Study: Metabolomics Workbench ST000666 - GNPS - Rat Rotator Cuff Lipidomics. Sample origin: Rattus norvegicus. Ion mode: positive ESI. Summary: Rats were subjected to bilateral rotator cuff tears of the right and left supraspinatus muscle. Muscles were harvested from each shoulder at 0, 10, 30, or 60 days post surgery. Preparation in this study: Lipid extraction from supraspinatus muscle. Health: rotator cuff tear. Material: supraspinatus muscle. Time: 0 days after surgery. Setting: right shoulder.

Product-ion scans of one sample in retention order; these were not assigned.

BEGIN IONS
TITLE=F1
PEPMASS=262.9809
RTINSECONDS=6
104.992 38
161.036 14
161.063 13
179.057 14
179.091 14
180.978 21
195.036 11
198.990 30
221.104 21
262.981 100
END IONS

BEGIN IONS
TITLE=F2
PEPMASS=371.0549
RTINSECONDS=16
59.063 4
116.968 6
184.855 4
195.035 95
268.949 9
295.003 3
310.997 13
329.007 26
353.043 8
371.054 100
END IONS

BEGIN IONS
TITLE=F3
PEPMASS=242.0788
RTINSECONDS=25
154.070 11
165.964 10
170.094 12
171.095 23
183.005 57
207.987 53
218.943 100
219.174 11
225.111 10
242.077 66
END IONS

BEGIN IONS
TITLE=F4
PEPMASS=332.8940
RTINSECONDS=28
136.940 97
234.917 100
267.112 3
279.085 4
332.895 17
END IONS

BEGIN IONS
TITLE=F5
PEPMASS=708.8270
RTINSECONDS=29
234.917 64
316.922 61
317.041 100
332.896 58
414.897 52
415.019 42
512.875 67
512.996 35
514.871 38
610.847 36
END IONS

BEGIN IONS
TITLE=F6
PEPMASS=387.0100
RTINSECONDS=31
105.070 17
134.984 1
160.901 1
175.001 5
212.852 4
214.848 2
250.972 13
277.084 21
305.048 2
387.010 100
END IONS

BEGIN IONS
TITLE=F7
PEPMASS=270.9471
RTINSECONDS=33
112.897 2
153.064 4
170.089 3
196.878 7
212.032 3
212.852 11
228.199 3
229.199 3
241.129 25
270.947 100
END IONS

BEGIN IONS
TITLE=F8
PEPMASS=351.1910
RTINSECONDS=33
137.045 56
138.047 20
139.050 19
196.873 11
214.849 11
241.125 12
252.918 14
270.947 100
271.126 11
351.196 96
END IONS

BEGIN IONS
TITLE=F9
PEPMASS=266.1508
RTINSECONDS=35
96.928 2
163.075 31
197.104 6
232.994 23
239.124 10
239.139 6
239.173 3
260.300 5
261.110 100
266.151 50
END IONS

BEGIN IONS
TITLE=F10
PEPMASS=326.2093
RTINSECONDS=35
132.076 5
163.076 5
225.010 3
232.991 8
261.111 39
261.138 5
266.152 21
266.178 4
266.206 4
326.210 100
END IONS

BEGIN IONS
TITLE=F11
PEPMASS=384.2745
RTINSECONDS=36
137.046 100
212.851 5
261.108 5
266.153 8
326.211 34
349.056 47
349.179 9
366.305 5
367.280 5
384.276 72
END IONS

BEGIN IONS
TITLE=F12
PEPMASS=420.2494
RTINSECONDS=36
265.101 5
267.123 11
281.103 6
283.118 8
349.054 4
384.280 19
387.180 100
403.174 4
404.203 15
420.251 40
END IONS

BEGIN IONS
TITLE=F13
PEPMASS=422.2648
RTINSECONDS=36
195.032 8
267.122 15
283.113 8
384.238 11
384.274 12
387.182 77
403.171 7
419.275 17
420.255 66
422.267 100
END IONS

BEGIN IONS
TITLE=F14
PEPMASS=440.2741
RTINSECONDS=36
59.062 7
267.121 6
387.180 47
404.215 6
404.245 9
419.272 13
420.250 26
420.271 8
422.268 100
440.272 18
END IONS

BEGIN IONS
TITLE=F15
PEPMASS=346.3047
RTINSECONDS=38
59.063 96
175.149 7
193.159 7
211.168 7
226.011 8
228.196 25
244.022 12
262.032 31
304.078 11
346.309 100
END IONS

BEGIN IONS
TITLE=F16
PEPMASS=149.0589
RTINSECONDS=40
51.026 9
51.032 3
53.043 31
65.040 10
77.041 10
105.033 51
121.031 7
143.153 30
149.058 100
END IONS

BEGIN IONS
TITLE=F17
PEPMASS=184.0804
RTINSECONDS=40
82.999 52
101.009 100
111.005 59
119.018 34
124.024 39
142.036 21
143.025 11
143.054 33
161.066 43
179.079 9
END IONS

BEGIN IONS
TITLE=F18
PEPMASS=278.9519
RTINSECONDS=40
98.977 14
136.931 35
143.056 9
149.023 100
158.995 18
161.066 32
201.045 30
218.928 10
219.055 9
278.951 46
END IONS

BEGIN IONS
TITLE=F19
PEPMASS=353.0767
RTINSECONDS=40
149.059 100
232.993 3
279.094 5
315.121 21
315.199 3
332.157 2
332.172 2
332.224 3
353.078 99
END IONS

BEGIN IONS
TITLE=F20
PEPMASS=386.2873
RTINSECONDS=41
85.031 4
149.059 10
279.087 4
315.124 10
333.284 4
344.000 2
353.078 72
353.173 3
368.324 3
386.289 100
END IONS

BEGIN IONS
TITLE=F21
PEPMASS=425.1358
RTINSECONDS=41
281.143 2
295.121 1
315.123 2
353.078 5
386.290 14
415.210 45
415.282 1
415.319 2
425.136 100
END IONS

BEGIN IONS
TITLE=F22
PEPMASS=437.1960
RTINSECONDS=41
281.138 8
376.840 3
415.211 100
425.135 29
432.241 9
437.194 67
END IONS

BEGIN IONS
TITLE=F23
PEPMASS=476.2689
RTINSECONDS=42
59.063 4
281.139 3
394.854 4
415.213 37
425.138 11
432.232 4
436.943 5
437.196 100
437.308 4
476.271 10
END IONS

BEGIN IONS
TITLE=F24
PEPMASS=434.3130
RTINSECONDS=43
195.035 39
237.081 14
241.233 3
260.995 5
279.005 6
285.208 6
321.064 3
344.281 100
417.219 10
434.313 7
END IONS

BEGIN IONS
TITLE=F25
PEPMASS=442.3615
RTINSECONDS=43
59.061 44
195.034 23
344.204 12
344.255 13
344.278 100
417.218 26
434.305 7
434.343 13
END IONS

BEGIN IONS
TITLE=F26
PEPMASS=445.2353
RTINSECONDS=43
59.064 100
344.276 15
384.957 3
434.250 3
434.284 3
442.209 3
442.292 4
442.352 7
442.378 5
445.239 93
END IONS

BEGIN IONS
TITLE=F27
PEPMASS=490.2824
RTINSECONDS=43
281.140 4
341.164 3
395.041 6
415.212 35
417.915 2
445.241 25
445.346 3
446.229 3
460.269 48
490.286 100
END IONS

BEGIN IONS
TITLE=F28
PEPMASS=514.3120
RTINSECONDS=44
341.168 4
415.211 12
445.238 12
445.257 3
446.234 3
460.273 20
490.218 4
490.284 100
490.355 4
514.314 17
END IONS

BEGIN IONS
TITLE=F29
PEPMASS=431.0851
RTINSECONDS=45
195.035 18
237.083 22
238.981 3
256.993 13
275.004 13
371.022 5
389.034 7
395.293 4
407.048 6
412.305 100
END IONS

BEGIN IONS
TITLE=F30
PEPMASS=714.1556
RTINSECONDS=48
388.307 3
473.264 34
537.116 4
610.143 22
616.176 30
642.131 3
654.131 28
672.141 100
714.151 67
END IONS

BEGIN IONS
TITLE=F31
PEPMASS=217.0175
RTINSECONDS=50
111.116 5
143.054 7
158.010 6
161.047 6
161.067 32
173.059 6
179.987 16
194.005 9
203.126 4
217.018 100
END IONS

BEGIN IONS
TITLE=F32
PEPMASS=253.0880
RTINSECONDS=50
59.064 51
116.969 38
134.978 2
152.989 2
195.036 100
217.019 2
241.130 11
253.089 9
END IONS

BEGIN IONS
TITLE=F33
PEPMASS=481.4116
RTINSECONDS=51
59.064 4
235.212 3
370.299 14
385.319 5
394.302 5
403.334 2
414.322 100
423.359 5
438.322 34
481.412 13
END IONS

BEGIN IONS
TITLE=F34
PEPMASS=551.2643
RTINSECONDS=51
59.063 10
370.295 9
394.297 7
414.323 100
423.362 8
438.321 34
438.381 4
481.388 7
481.411 14
551.262 50
END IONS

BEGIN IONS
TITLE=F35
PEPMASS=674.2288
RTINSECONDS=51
370.294 3
414.322 24
438.323 8
481.329 2
481.412 4
551.262 19
557.170 4
614.180 24
616.176 100
674.227 22
END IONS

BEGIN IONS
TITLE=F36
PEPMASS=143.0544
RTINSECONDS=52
59.063 100
60.051 16
83.001 13
84.082 51
101.009 20
101.106 62
102.092 21
111.004 22
112.008 23
143.058 6
END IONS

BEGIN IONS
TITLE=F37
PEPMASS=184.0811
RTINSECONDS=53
83.000 44
101.009 100
111.005 53
119.020 19
124.024 30
142.035 23
143.019 4
143.056 25
161.066 27
179.079 3
END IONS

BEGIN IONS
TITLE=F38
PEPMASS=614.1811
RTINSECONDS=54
331.128 7
395.096 3
396.302 5
440.337 100
442.344 25
451.174 9
493.214 4
555.160 6
555.180 3
614.180 65
END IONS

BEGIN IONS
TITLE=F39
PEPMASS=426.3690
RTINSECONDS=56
59.063 100
179.105 6
203.105 10
221.118 32
277.180 6
294.203 21
335.203 17
335.235 23
335.294 7
426.369 93
END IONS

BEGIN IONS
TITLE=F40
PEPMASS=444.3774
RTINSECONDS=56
59.063 30
384.324 18
385.314 23
402.338 25
403.324 13
420.351 14
426.369 53
437.333 10
437.375 100
444.379 44
END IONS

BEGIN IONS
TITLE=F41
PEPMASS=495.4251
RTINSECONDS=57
59.063 22
385.310 4
402.337 8
419.362 5
420.348 5
426.369 9
437.374 52
444.317 16
444.382 16
495.427 100
END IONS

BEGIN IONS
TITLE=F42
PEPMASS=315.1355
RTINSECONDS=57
149.059 19
161.097 39
163.073 44
165.054 30
179.087 30
179.104 25
221.117 76
254.976 18
280.243 52
315.134 100
END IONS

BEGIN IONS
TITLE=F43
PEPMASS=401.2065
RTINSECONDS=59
59.063 100
313.237 5
335.295 4
371.203 3
372.312 88
388.214 9
388.284 7
388.352 4
401.208 35
END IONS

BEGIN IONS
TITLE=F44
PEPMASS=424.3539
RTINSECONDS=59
59.062 52
195.035 17
230.247 23
335.298 7
372.310 78
382.999 7
388.211 8
388.280 13
401.206 71
424.353 100
END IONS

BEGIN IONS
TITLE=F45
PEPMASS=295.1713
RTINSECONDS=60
116.969 15
161.094 16
162.097 12
195.035 100
203.106 8
204.111 15
221.115 14
222.120 34
237.082 95
295.168 6
END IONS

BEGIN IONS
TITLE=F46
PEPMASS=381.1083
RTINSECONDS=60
161.098 10
162.098 19
180.108 10
195.035 100
204.108 10
221.115 20
222.120 29
237.083 98
295.208 18
381.110 77
END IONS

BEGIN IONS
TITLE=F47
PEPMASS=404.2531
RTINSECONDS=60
59.064 5
179.105 5
195.034 38
204.110 7
222.121 14
237.085 47
278.186 8
295.168 12
295.211 5
381.108 100
END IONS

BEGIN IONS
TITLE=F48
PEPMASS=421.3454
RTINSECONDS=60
195.035 35
222.121 17
237.084 58
296.925 13
300.930 15
381.108 100
387.192 19
404.261 36
404.286 27
421.349 17
END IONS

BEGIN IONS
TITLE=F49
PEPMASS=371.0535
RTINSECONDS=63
59.063 28
159.026 10
195.034 100
237.083 39
268.264 33
315.139 14
329.007 14
335.289 8
336.303 8
371.054 40
END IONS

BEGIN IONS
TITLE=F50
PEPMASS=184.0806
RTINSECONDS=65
82.998 47
101.008 100
111.005 62
119.019 23
124.024 40
142.035 21
143.018 12
143.054 39
161.032 5
161.065 40
END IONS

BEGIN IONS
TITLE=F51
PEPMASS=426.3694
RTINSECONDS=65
59.063 65
149.022 5
256.265 37
274.274 27
295.036 20
304.302 35
313.049 4
313.149 8
318.301 100
426.368 36
END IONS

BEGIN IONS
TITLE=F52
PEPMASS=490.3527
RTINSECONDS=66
184.071 18
274.274 14
304.299 8
318.299 21
318.313 10
426.365 18
468.300 10
468.316 21
468.366 7
490.353 100
END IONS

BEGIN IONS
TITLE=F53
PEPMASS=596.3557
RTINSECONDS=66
184.072 38
318.303 5
426.366 9
468.315 8
490.293 5
490.353 39
500.315 9
518.266 9
518.323 100
596.358 26
END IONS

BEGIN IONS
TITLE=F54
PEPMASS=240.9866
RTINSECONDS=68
98.976 58
140.002 37
158.012 8
158.995 9
159.033 18
170.092 10
180.979 10
195.036 100
217.017 25
240.987 9
END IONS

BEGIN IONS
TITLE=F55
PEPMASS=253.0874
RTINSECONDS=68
59.063 41
116.968 35
134.978 3
152.989 2
195.036 100
241.130 3
253.088 7
END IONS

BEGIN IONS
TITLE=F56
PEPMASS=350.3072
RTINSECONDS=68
137.046 52
138.048 51
146.874 22
148.889 19
195.035 100
241.134 12
250.998 18
269.005 23
311.014 18
350.302 20
END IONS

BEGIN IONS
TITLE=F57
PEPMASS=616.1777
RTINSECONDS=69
184.073 26
398.327 7
420.360 1
466.350 4
498.153 2
550.332 3
557.163 9
568.339 58
616.177 100
END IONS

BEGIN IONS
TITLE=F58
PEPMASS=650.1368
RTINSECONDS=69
184.072 4
398.329 3
498.149 3
557.164 20
568.340 22
616.176 100
650.144 4
END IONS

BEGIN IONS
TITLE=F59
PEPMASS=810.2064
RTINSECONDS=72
184.073 14
544.342 38
557.165 2
616.178 97
810.208 100
END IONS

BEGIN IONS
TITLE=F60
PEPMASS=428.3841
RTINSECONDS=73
59.063 100
136.062 20
149.023 55
214.957 7
274.975 13
279.091 25
279.161 15
317.117 24
387.001 10
428.384 37
END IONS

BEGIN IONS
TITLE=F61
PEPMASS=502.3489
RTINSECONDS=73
184.073 37
203.181 5
361.272 30
435.259 4
448.342 76
470.329 10
476.316 15
479.326 29
479.362 6
494.325 100
END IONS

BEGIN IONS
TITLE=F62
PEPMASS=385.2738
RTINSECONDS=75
59.064 43
143.150 20
177.121 9
195.123 13
233.991 29
250.990 11
335.284 100
352.200 20
352.295 26
352.318 77
END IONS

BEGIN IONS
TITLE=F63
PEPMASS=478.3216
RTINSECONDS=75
337.274 34
424.343 93
434.257 5
444.359 47
449.295 3
457.307 6
457.340 2
478.322 100
END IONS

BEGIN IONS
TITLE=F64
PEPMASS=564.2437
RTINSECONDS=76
146.980 9
337.271 31
424.344 53
434.257 11
444.354 20
478.320 100
483.248 44
503.186 37
542.324 87
564.243 29
END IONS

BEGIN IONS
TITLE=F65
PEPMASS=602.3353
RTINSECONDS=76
184.073 51
337.271 20
424.343 25
478.322 66
483.245 17
503.185 45
542.319 59
544.339 100
564.247 33
602.331 59
END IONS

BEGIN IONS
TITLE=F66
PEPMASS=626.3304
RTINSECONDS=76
184.073 47
478.317 28
503.181 14
542.316 37
544.341 100
564.249 14
568.337 26
602.328 63
602.398 11
626.329 78
END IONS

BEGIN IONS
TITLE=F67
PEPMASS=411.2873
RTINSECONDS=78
217.018 11
339.252 5
386.327 17
395.313 8
398.328 100
411.285 7
END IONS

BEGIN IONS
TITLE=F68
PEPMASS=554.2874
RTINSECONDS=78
354.277 2
386.328 2
398.327 12
413.269 78
443.357 100
554.288 48
END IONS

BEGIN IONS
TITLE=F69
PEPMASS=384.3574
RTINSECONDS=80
59.064 94
183.101 100
295.228 30
312.245 70
326.229 31
349.274 87
366.289 33
367.169 26
367.276 26
384.352 41
END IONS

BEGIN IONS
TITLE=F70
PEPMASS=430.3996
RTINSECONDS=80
59.064 100
60.066 4
85.030 10
144.101 4
145.047 4
214.155 6
384.354 7
408.285 34
408.363 10
430.400 34
END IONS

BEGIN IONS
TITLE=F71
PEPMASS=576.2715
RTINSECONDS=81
184.073 39
435.252 3
473.195 2
533.228 4
544.342 31
552.345 4
570.354 100
570.466 4
576.270 14
END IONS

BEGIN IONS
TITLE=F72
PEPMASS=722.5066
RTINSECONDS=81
184.073 6
291.234 4
435.244 3
473.196 2
533.229 6
544.342 10
570.356 38
576.270 16
705.480 14
722.506 100
END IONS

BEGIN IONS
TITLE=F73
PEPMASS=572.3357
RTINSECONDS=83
184.073 93
185.076 3
502.326 14
520.340 100
548.280 6
548.334 28
548.390 2
548.413 2
554.353 3
572.335 96
END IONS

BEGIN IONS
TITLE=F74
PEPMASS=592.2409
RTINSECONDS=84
184.073 40
367.194 7
503.190 3
520.341 36
533.260 4
548.337 15
564.239 4
572.263 3
572.338 100
592.239 31
END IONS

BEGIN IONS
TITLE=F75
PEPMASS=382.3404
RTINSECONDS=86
59.063 74
236.934 2
272.953 4
281.160 2
321.982 2
322.991 2
340.999 2
341.179 23
365.320 2
382.343 100
END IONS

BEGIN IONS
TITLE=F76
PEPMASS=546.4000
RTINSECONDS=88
184.073 21
247.206 3
291.231 7
337.275 7
403.233 8
460.286 3
468.369 4
478.294 18
529.372 36
546.400 100
END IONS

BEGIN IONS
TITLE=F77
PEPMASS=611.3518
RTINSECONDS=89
291.232 7
447.256 3
529.373 6
546.351 3
546.397 12
573.400 31
590.426 100
611.356 67
END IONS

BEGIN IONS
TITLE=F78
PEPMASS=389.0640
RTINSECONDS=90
116.968 11
195.036 100
329.009 2
332.332 17
371.054 16
389.066 4
END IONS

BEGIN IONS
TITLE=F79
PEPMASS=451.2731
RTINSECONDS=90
59.062 2
195.036 100
329.003 3
332.332 15
371.053 24
389.062 3
END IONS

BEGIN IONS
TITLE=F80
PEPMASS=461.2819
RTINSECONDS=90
59.064 14
195.035 100
329.001 6
332.332 33
371.056 27
389.074 4
451.157 4
451.232 4
451.323 3
451.368 48
END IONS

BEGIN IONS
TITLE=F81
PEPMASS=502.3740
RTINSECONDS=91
165.091 6
177.112 4
184.073 60
247.206 7
291.232 10
359.207 19
478.331 6
485.348 51
496.340 100
502.374 85
END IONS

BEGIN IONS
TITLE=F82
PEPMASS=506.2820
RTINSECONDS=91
209.117 4
247.205 5
291.231 12
359.208 23
361.274 5
365.270 29
485.348 69
496.341 42
502.373 100
506.284 11
END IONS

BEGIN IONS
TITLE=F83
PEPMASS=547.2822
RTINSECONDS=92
59.064 9
184.073 27
387.289 100
485.343 11
502.378 11
518.320 29
528.308 79
528.391 18
530.379 35
547.284 31
END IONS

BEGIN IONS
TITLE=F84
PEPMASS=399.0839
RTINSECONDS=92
177.113 5
195.123 26
296.295 5
338.962 9
356.910 5
363.199 5
363.251 6
363.313 100
380.280 8
380.338 18
END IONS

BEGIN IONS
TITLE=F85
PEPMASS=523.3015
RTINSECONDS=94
184.073 28
185.076 9
247.207 6
291.231 8
315.180 57
400.343 59
441.320 100
450.358 62
458.347 76
523.302 83
END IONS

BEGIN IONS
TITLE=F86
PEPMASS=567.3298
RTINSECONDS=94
372.058 3
415.284 100
441.323 6
450.359 4
458.348 5
498.348 5
523.304 12
523.363 4
556.302 60
567.327 19
END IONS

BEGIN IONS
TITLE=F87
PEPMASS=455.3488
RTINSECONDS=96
59.064 14
314.275 23
338.961 5
343.277 6
402.350 100
403.278 9
421.248 6
421.297 7
421.362 28
455.350 28
END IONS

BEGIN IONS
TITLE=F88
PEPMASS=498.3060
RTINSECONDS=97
104.108 17
105.110 7
184.073 100
185.075 47
186.077 35
314.277 5
315.280 6
402.350 4
439.234 5
480.332 64
END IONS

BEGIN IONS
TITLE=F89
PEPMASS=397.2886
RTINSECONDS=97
195.036 74
268.955 13
311.001 10
329.016 24
333.279 39
350.306 20
368.201 43
368.314 23
371.055 100
371.280 8
END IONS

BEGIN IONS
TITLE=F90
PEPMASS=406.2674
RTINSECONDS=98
195.036 66
226.183 15
315.273 21
329.006 34
333.283 31
350.312 27
368.215 23
368.320 39
371.055 100
371.184 28
END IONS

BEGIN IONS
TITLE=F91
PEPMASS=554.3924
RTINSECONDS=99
104.107 3
184.073 14
475.220 5
478.329 7
496.340 100
522.354 5
534.296 25
554.392 7
END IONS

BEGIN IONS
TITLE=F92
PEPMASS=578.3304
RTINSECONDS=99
104.108 2
184.073 15
478.329 9
496.340 100
534.294 10
554.390 5
578.329 19
END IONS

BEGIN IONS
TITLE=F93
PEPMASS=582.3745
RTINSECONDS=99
184.072 8
313.275 2
441.317 3
478.318 4
478.334 3
496.338 100
534.297 10
554.384 4
578.331 34
END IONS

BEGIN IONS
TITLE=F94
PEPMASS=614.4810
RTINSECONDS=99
184.072 13
441.328 7
478.334 20
496.340 100
524.323 6
534.294 15
578.327 44
582.341 7
582.379 10
614.488 16
END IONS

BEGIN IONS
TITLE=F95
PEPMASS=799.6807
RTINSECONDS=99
400.342 21
478.326 15
496.342 100
534.292 17
578.329 47
582.356 20
597.471 16
614.175 23
614.480 20
799.671 13
END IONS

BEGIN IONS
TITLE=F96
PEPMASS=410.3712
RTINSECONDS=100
59.063 40
149.021 20
167.031 4
187.149 7
209.152 4
262.036 16
346.275 100
393.225 9
410.368 10
410.376 10
END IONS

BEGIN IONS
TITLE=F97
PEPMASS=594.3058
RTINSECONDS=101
184.073 14
313.275 6
459.248 66
478.259 5
478.332 2
496.341 9
499.352 7
518.322 100
534.287 6
594.308 65
END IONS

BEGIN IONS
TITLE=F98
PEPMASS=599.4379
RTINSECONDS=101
184.073 16
449.198 6
459.248 41
475.216 7
478.261 13
518.320 63
534.285 12
594.304 100
594.378 33
599.442 15
END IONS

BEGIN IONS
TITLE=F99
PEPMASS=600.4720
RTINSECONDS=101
184.073 9
437.208 7
459.247 47
478.261 12
518.321 78
534.288 21
583.455 6
594.311 100
594.376 44
600.466 76
END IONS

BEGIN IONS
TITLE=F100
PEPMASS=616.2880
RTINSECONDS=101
459.250 71
518.321 100
534.285 19
557.165 35
594.308 92
594.375 40
599.448 42
600.313 45
600.468 96
616.286 56
END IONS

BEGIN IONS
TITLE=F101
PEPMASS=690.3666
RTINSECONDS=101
184.072 10
459.246 6
496.340 100
518.322 19
557.164 15
594.306 18
600.471 15
616.178 87
616.284 17
690.373 20
END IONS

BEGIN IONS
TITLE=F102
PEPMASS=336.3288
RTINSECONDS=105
57.074 5
81.072 4
136.934 6
151.096 25
175.147 5
219.209 6
252.916 5
301.288 21
319.297 89
336.327 100
END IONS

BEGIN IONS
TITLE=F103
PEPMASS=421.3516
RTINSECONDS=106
59.064 5
169.023 6
184.078 5
221.190 4
239.150 6
301.289 17
319.296 100
336.328 100
338.968 5
421.355 23
END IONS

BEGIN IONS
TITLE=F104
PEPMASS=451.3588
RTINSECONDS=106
59.063 21
195.037 10
319.298 33
336.325 53
390.974 17
408.980 18
421.225 12
421.279 11
421.359 18
451.359 100
END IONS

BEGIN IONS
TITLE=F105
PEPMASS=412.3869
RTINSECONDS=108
59.064 77
151.096 7
217.018 13
218.022 10
235.203 3
333.299 100
350.220 5
350.320 28
353.270 3
412.391 54
END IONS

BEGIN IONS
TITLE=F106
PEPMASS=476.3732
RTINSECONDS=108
217.017 4
218.021 2
333.300 15
350.322 4
353.268 2
412.347 9
412.391 18
417.301 2
433.238 2
476.373 100
END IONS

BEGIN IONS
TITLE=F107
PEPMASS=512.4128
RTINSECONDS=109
184.073 34
185.077 15
186.077 11
327.202 9
339.290 99
462.299 20
476.373 29
480.309 100
495.387 32
512.417 58
END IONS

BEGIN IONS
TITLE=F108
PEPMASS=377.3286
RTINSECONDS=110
195.122 14
241.270 6
256.964 12
274.973 14
319.195 15
333.243 10
333.301 25
333.333 34
337.206 7
377.324 100
END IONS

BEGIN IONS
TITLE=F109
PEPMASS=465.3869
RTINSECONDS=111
59.063 8
195.125 14
256.964 8
274.978 19
319.196 21
333.297 10
333.335 14
337.206 8
377.325 100
465.386 16
END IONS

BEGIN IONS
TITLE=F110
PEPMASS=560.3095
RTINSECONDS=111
339.291 4
350.214 2
485.265 49
501.238 9
544.242 2
544.337 100
560.313 61
END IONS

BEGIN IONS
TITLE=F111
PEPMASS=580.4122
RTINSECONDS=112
184.073 30
439.308 5
485.266 12
501.242 10
504.345 7
522.252 4
522.355 100
544.338 21
560.202 5
560.312 52
END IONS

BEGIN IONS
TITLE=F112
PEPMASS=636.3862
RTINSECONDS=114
184.073 61
441.990 4
492.346 5
510.355 89
618.006 3
636.388 100
END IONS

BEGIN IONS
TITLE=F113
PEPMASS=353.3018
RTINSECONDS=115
217.018 3
232.986 4
298.272 6
311.016 3
319.194 100
319.296 5
335.295 14
336.325 6
337.206 44
353.303 5
END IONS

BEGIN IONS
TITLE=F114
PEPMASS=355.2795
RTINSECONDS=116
269.006 6
311.013 8
319.195 100
319.301 8
335.297 31
336.324 16
337.203 41
353.259 9
353.326 5
355.282 92
END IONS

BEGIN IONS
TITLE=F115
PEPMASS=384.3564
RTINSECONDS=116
59.063 26
269.003 7
319.195 48
319.289 8
335.293 13
337.205 31
343.191 11
355.219 7
355.282 100
384.354 11
END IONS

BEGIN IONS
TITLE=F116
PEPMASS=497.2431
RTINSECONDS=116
184.072 12
195.123 28
250.996 9
311.014 12
319.195 19
335.294 10
355.283 26
377.326 100
394.352 26
497.246 34
END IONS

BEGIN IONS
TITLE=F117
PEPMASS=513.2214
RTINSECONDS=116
184.072 4
232.982 10
250.992 8
269.003 6
319.194 13
337.204 4
377.326 9
497.247 7
497.346 7
513.223 100
END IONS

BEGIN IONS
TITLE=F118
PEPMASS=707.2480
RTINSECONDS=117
184.073 4
195.035 5
342.917 3
427.013 27
445.022 26
489.238 17
513.223 15
548.310 100
548.369 28
707.252 48
END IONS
